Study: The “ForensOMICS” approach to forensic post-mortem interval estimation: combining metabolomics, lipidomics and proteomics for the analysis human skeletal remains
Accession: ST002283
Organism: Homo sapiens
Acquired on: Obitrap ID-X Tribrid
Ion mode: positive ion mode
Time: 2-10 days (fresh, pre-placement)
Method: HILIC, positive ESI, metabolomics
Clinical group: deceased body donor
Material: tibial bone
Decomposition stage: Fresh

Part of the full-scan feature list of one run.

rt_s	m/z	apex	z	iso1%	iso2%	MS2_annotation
272	667.9786	4.7e5	-	-	-
276	615.9549	8.0e5	-	-	-
280	127.0973	1.4e6	1	7	-	C5H11N4+
280	238.0790	5.2e5	1	10	-
283	293.1211	6.7e5	1	11	-
285	112.0865	5.2e5	1	6	-
285	130.0970	4.7e5	1	6	-
285	254.1127	4.3e5	1	14	-	C11H16N3O4+
289	136.0613	2.7e7	1	0	-
289	137.0645	1.4e6	1	3	-
289	329.1810	8.2e5	1	16	-	C14H25N4O5+
289	137.0582	4.7e5	1	5	-
290	128.0813	4.4e6	1	5	1	C5H10N3O+
293	158.1534	8.8e5	1	11	-
293	791.5574	5.4e5	-	-	-
296	126.0545	5.0e5	-	-	-	C6H8NO2+
303	126.0545	4.1e5	-	-	-	C6H8NO2+
304	492.2442	1.5e6	1	27	5
304	137.0401	5.5e5	-	-	-
305	159.0272	2.7e6	1	6	-
306	137.0453	3.2e7	1	5	-
306	295.0653	5.2e5	1	12	-
306	138.0423	4.9e5	-	-	-
309	114.0659	2.3e7	1	5	-	C4H8N3O+
310	227.1243	1.6e6	1	9	-	C8H15N6O2+
310	114.0657	3.4e7	1	0	-	C4H8N3O+
310	115.0690	1.5e6	1	2	-
311	136.0476	4.8e5	-	-	-
314	151.1436	7.3e5	1	7	-	C6H19N2O2+
316	160.1327	2.9e6	1	8	-	C8H18NO2+
316	130.1586	1.3e6	-	-	-
316	615.9551	6.6e5	-	-	-
316	645.4638	6.2e5	-	-	-
316	593.9421	5.9e5	-	-	-
317	704.0073	7.0e5	-	-	-
317	711.5030	4.2e5	1	33	-
321	121.0643	2.4e6	1	8	-	C8H9O+
327	104.1065	8.9e7	1	6	-	C5H14NO [M]+
327	105.1098	5.2e6	1	4	-
328	126.0544	5.3e5	-	-	-	C6H8NO2+
329	105.1128	4.3e5	-	-	-
334	105.1104	9.9e5	-	-	-
342	156.0762	7.0e5	1	8	-	C6H10N3O2+
342	659.4794	1.2e6	2	69	-
342	725.5184	1.1e6	1	30	-
342	703.5054	1.1e6	-	-	-
342	593.4402	1.1e6	-	-	-
342	571.4271	8.9e5	-	-	-
342	747.5316	8.8e5	2	82	-
342	681.9940	8.0e5	-	-	-
342	601.4375	6.6e5	2	63	-
342	769.5443	6.3e5	-	-	-
342	549.9158	4.8e5	-	-	-
342	711.5028	4.7e5	-	-	-
342	792.0589	4.7e5	-	-	-
344	137.0453	5.0e5	-	-	-
344	126.0544	4.3e5	-	-	-	C6H8NO2+
348	146.0806	2.2e6	1	7	-	C6H12NO3+
348	202.1795	1.2e6	1	13	-	4-Hydroxy-1-(2-hydroxyethyl)-2,2,6,6-tetramethylpiperidine, C11H23NO2 [M+H]+
352	726.0202	6.8e5	-	-	-
359	623.4506	5.3e5	-	-	-
359	388.2536	5.2e5	1	16	-
359	770.0462	5.1e5	2	56	-
359	791.5572	4.7e5	-	-	-
359	645.9655	4.2e5	1	16	-
359	667.9786	4.2e5	1	18	-
362	112.0864	1.2e6	-	-	-
362	476.3053	5.2e5	-	-	-
362	623.9522	4.7e5	-	-	-
367	126.0544	4.3e5	-	-	-	C6H8NO2+
368	130.0970	2.3e7	1	0	-	C5H12N3O+
368	131.1002	1.3e6	1	6	-
368	112.0864	3.8e6	1	6	-
368	104.1065	4.3e5	-	-	-
371	631.1211	5.3e5	1	23	-
375	217.1287	7.7e5	1	10	-
387	130.1585	1.5e6	-	-	-
389	493.2279	2.2e6	1	26	5
392	229.1538	7.1e5	1	11	-
395	520.3311	4.1e5	-	-	-
397	146.1170	3.9e6	1	7	-	C7H16NO2+
398	238.0790	7.3e5	1	11	-
399	216.0972	5.8e5	1	9	-	C8H14N3O4+
402	120.1014	4.9e5	-	-	-	C5H14NO2+
406	137.0705	1.5e6	1	8	-
406	549.2651	1.0e6	1	27	4	C25H37N6O8+
407	160.1075	9.8e5	1	7	-	C6H14N3O2+
407	712.3279	5.9e5	1	39	10
409	515.2095	5.3e5	1	29	-
409	493.2279	8.5e6	1	27	5
410	471.7944	9.1e5	1	13	-
410	453.7840	5.8e5	1	13	-
417	112.0500	6.8e5	1	8	-	Cytosine, C4H5N3O [M+H]+
418	112.0500	1.1e6	1	5	-	Cytosine, C4H5N3O [M+H]+
422	494.8103	1.8e6	-	-	-
422	330.1647	8.0e5	1	19	-	C14H24N3O6+
435	713.3116	8.0e5	1	39	8
436	118.0969	9.1e5	1	10	-	C4H12N3O+
437	137.0704	2.2e6	1	8	-	1-Methylnicotinamide, C7H9N2O [M]+
439	116.0813	2.7e6	1	4	-	C4H10N3O+
440	550.2491	2.6e6	1	32	6	C25H36N5O9+
443	303.8827	5.4e5	-	-	-
443	329.1485	7.6e5	1	22	-
444	154.0970	5.1e6	1	8	-	N-Acetylhistamine, C7H11N3O [M+H]+
449	146.0919	3.2e6	1	5	-	4-guanidinobutanoic acid, C5H11N3O2 [M+H]+
449	141.0654	1.4e6	1	6	-
449	159.1235	9.4e5	1	6	-	C6H15N4O+
449	123.0548	5.5e5	1	6	-	C6H7N2O+
450	215.1383	8.1e5	1	11	-
454	713.3116	2.6e6	1	40	10
457	152.0561	1.3e6	1	6	-	guanine, C5H5N5O [M+H]+
461	313.1496	1.6e6	1	13	-	C13H21N4O5+
461	384.1872	1.6e6	1	17	-
461	130.1585	6.8e5	-	-	-
461	335.1315	4.9e5	-	-	-
462	406.1689	7.3e5	1	17	-
462	371.2032	7.0e5	1	17	-
462	429.2445	5.7e5	1	14	-
462	358.2076	5.5e5	1	19	-
463	550.2489	8.0e6	1	30	5	C25H36N5O9+
463	572.2308	6.1e5	1	27	6
463	595.3068	4.9e5	1	34	7	C27H43N6O9+
472	526.3122	9.0e5	1	36	8	C24H49NO9P+
473	230.1854	8.5e6	1	12	1
476	150.1119	1.5e6	1	7	-
477	338.0491	8.3e5	-	-	-
477	713.0645	7.0e5	1	14	84
477	285.0460	6.5e5	-	-	-
477	340.0465	6.4e5	-	-	-
477	711.0676	6.2e5	1	15	-
477	336.0521	4.2e5	-	-	-
478	159.1235	1.3e6	1	6	-	C6H15N4O+
486	132.1014	3.5e6	1	6	-
486	122.9241	8.1e5	-	-	-
486	542.7296	6.2e5	1	7	50
486	458.7689	4.5e5	-	-	-
487	254.1603	8.6e5	1	11	-
487	241.9972	2.5e6	1	10	14
487	290.8463	1.3e6	1	4	27
487	206.8852	1.0e6	1	2	22
487	409.9200	4.7e5	1	13	32
488	145.1079	9.5e6	1	6	-
488	166.0857	5.0e6	1	10	-	Phenylalanine, C9H11NO2 [M+H]+
488	120.0803	2.9e6	1	9	-	C8H10N+
488	128.0814	1.2e6	1	6	-	C5H10N3O+
491	188.0699	9.9e5	1	15	-
491	205.0964	5.8e5	1	10	-	Tryptophan, C11H12N2O2 [M+H]+
493	242.1491	5.1e5	1	11	-
494	120.0803	6.9e5	-	-	-	C8H10N+
495	203.1384	4.9e5	1	9	-	C9H19N2O3+
498	186.1231	5.2e5	1	12	-	C8H16N3O2+
502	144.1013	2.7e6	1	7	-
502	132.1014	1.7e6	1	7	-	C6H14NO2+
506	118.0857	8.2e7	1	0	-
506	119.0890	4.2e6	1	2	-
506	257.1463	1.6e6	1	12	-
506	140.0676	1.2e6	1	6	-
506	235.1644	9.9e5	1	11	-
513	130.1585	4.6e5	-	-	-
515	229.1539	2.5e6	1	12	1
517	162.1119	2.5e7	1	8	1	C7H16NO3+
521	241.1538	4.7e5	1	15	-	C12H21N2O3+
524	167.0809	1.0e6	1	9	-
528	150.0578	4.5e5	1	4	-	Methionine, C5H11NO2S [M+H]+
535	299.1816	1.0e6	1	12	-	C12H23N6O3+
536	216.1448	7.2e5	1	8	-
537	430.9129	6.0e6	1	7	2
537	362.9256	4.2e6	1	6	2
537	158.9636	3.9e6	1	3	1
537	498.9001	3.8e6	1	9	3
537	634.8742	3.0e6	1	11	3
537	702.8614	2.7e6	1	11	5
538	226.9508	1.5e7	1	3	1
538	566.8868	3.8e6	1	11	3
538	770.8486	2.7e6	1	13	6
538	838.8353	2.6e6	1	14	3
538	906.8225	2.2e6	1	15	4
538	974.8101	1.9e6	1	16	5
538	872.8290	9.7e5	1	15	-
538	804.8420	9.4e5	1	15	-
538	940.8164	8.8e5	1	19	-
538	294.9380	8.8e5	1	4	-
538	736.8551	4.9e5	1	10	-
540	350.1793	4.5e5	1	13	-
542	162.0496	4.4e5	-	-	-
543	118.0858	1.0e6	1	5	-
546	133.1330	8.2e5	1	7	-	C6H17N2O+
548	116.0701	6.4e6	1	5	-
548	202.1291	3.2e6	1	8	-	C7H16N5O2+
548	160.0339	4.5e5	1	5	-
549	273.1659	6.8e5	-	-	-	C10H21N6O3+
551	270.1551	9.3e5	1	12	-	C11H20N5O3+
551	448.1792	9.8e5	1	20	-
551	265.1262	6.6e5	1	8	-	C10H18N4NaO3+
553	182.0806	7.7e5	1	10	-	Tyrosine, C9H11NO3 [M+H]+
553	226.0444	4.4e5	1	9	-
558	187.1071	6.9e5	1	9	-	C8H15N2O3+
558	362.1792	5.4e5	1	10	-
558	118.0858	4.4e5	-	-	-
567	126.0214	6.9e5	-	-	-
568	169.9852	5.5e5	-	-	-
572	226.9507	6.3e5	1	4	-
572	336.1632	4.6e5	1	14	-	C13H23N5NaO4+
577	265.1262	5.6e5	1	13	-
578	217.1288	4.8e5	1	8	-
584	259.1505	4.5e5	1	8	-	C9H19N6O3+
585	122.0807	1.8e6	1	4	-
586	189.1228	2.0e6	1	8	-
588	132.0763	2.5e7	1	4	-	C4H10N3O2+
588	154.0582	1.1e6	1	3	-
588	136.0476	1.1e6	1	4	-
588	176.0401	4.6e5	1	8	-
588	244.1284	6.4e5	1	13	-	C10H18N3O4+
590	307.1367	5.3e5	1	12	-
591	341.1812	5.1e5	1	17	-	C15H25N4O5+
593	198.0867	8.0e5	1	9	-	N-Acetylhistidine, C8H11N3O3 [M+H]+
600	129.0654	6.5e5	1	6	-	C5H9N2O2+
606	132.0650	1.0e6	1	5	-
614	173.0914	5.3e5	1	8	4	C7H13N2O3+
614	126.0545	4.4e5	-	-	-
615	229.1174	9.5e5	1	11	-
620	322.1475	4.7e5	1	11	-
623	287.2432	2.9e6	1	15	1
628	156.1490	7.9e5	1	8	-	C8H18N3+
630	198.0424	1.5e6	1	7	6	C5H12NO5S+
630	220.0243	4.6e5	1	6	6
638	126.0545	4.1e5	-	-	-
644	285.2025	6.7e5	1	12	-	C12H25N6O2+
644	166.0527	5.9e5	1	7	5	Methionine sulfoxide, C5H11NO3S [M+H]+
649	112.0865	1.1e6	1	6	-
651	188.1751	4.4e6	1	9	-	N1-Acetylspermidine, C9H21N3O [M+H]+
651	171.1486	4.6e5	1	8	-
651	558.2652	4.1e5	1	33	8	C26H36N7O7+
674	188.1500	4.8e5	1	10	-	C7H18N5O+
726	126.0545	7.6e5	-	-	-
751	126.0545	7.4e5	-	-	-
764	126.0546	9.3e5	-	-	-
779	151.0348	4.5e5	1	4	17
824	255.9433	6.4e5	1	6	-
824	232.9274	5.1e5	1	4	-
824	125.9858	4.5e6	1	3	1
824	214.9169	6.8e5	-	-	-
825	167.0122	8.7e5	1	6	-
825	143.9963	1.0e6	1	4	-
833	125.9860	2.9e6	1	4	-
878	126.0545	1.7e6	-	-	-
